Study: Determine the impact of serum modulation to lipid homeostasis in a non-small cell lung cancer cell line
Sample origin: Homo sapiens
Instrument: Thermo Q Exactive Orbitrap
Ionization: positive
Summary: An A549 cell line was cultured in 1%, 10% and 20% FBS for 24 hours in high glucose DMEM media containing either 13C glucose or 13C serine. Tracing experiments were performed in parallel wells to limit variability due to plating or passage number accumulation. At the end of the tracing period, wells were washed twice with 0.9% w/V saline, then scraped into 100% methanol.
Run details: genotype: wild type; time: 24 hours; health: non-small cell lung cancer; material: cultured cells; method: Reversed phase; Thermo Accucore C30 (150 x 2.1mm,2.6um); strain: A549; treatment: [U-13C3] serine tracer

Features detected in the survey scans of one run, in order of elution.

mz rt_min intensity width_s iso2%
588.353 29.63 1.2e5 533 -
804.488 29.63 8.8e4 239 -
257.153 29.63 8.7e4 44 -
575.258 29.63 8.2e4 40 -
332.221 29.64 8.3e4 36 -
518.496 29.66 1.6e5 444 -
301.179 29.66 1.3e5 587 -
547.531 29.66 1.0e5 440 -
281.153 29.66 8.6e4 367 -
694.743 29.66 8.6e4 9 -
442.337 29.67 5.0e5 983 -
468.389 29.67 1.3e5 943 -
251.149 29.67 1.1e5 455 -
342.112 29.68 7.8e4 46 -
972.249 29.70 1.7e5 605 -
336.326 29.71 8.9e4 514 -
596.222 29.72 1.2e5 389 -
1354.369 29.72 9.6e4 66 -
1206.331 29.73 9.3e4 280 -
575.560 29.75 8.4e4 458 -
209.081 29.77 1.8e5 746 -
1228.299 29.78 1.1e5 272 -
340.348 29.78 8.9e4 447 -
464.212 29.79 5.3e5 968 -
315.195 29.79 2.1e5 594 -
572.307 29.79 8.7e4 369 -
304.299 29.79 8.3e4 369 -
752.727 29.82 4.3e5 9 17
1036.261 29.82 1.5e5 475 -
925.270 29.82 8.0e4 157 -
578.437 29.82 7.9e4 32 -
369.351 29.82 1.8e5 9 -
512.416 29.82 1.4e5 943 -
997.911 29.83 8.2e4 7 -
910.257 29.83 7.9e4 88 -
574.558 29.88 2.0e5 479 -
285.148 29.88 8.8e4 496 -
1292.311 29.89 1.0e5 244 -
520.395 29.89 8.0e4 22 -
285.184 29.91 2.6e5 736 -
716.199 29.91 2.2e5 500 -
892.540 29.95 7.7e4 30 -
524.455 30.00 7.8e4 9 -
256.263 30.05 8.0e4 413 -
324.201 30.07 2.2e5 923 -
401.268 30.07 9.3e4 490 -
322.176 30.07 8.6e4 4 -
595.165 30.09 7.8e4 104 -
1354.368 30.11 8.9e4 24 -
226.042 30.13 9.7e4 558 -
310.143 30.14 1.9e5 604 -
844.224 30.16 2.0e5 540 -
1186.289 30.16 1.2e5 251 -
249.185 30.16 1.0e5 507 -
1356.322 30.16 8.7e4 56 -
342.112 30.17 8.0e4 26 -
372.100 30.19 2.4e5 842 -
332.119 30.21 1.6e5 565 -
491.374 30.29 8.3e4 12 -
688.198 30.32 1.3e5 112 -
575.257 30.32 9.4e4 37 -
371.326 30.33 1.8e5 504 -
464.130 30.35 9.8e4 60 -
266.159 30.38 2.9e5 951 -
287.079 30.39 2.0e5 567 -
313.179 30.39 1.3e5 573 -
304.248 30.39 1.0e5 828 -
495.458 30.40 1.0e5 543 -
511.490 30.42 2.9e5 367 -
330.207 30.42 8.8e4 27 -
673.492 30.43 8.2e4 10 -
950.945 30.44 9.7e4 10 -
363.252 30.44 7.9e4 67 -
463.130 30.49 2.8e5 919 -
595.585 30.49 9.6e4 302 -
255.174 30.49 9.2e4 572 -
481.443 30.50 3.5e5 564 -
588.176 30.50 1.3e5 106 -
467.428 30.53 1.2e5 367 -
578.437 30.53 7.8e4 14 -
338.181 30.54 2.1e5 922 -
1047.003 30.58 9.8e4 17 -
594.573 30.60 8.1e4 158 -
465.127 30.62 8.1e4 63 -
330.209 30.75 7.8e4 37 -
271.205 30.77 1.7e5 423 -
219.195 30.77 1.0e5 565 -
283.121 30.78 2.0e5 656 -
491.374 30.81 8.5e4 22 -
311.164 30.82 1.1e5 484 -
453.238 30.82 9.2e4 264 -
1132.314 30.83 8.5e4 216 -
607.456 30.83 7.8e4 22 -
299.061 30.84 5.5e5 893 -
493.480 30.84 1.1e5 296 -
465.448 30.84 1.1e5 300 -
322.176 30.84 8.8e4 3 -
1250.301 30.86 1.4e5 224 -
631.193 30.87 7.9e4 160 -
1020.989 30.88 9.3e4 30 -
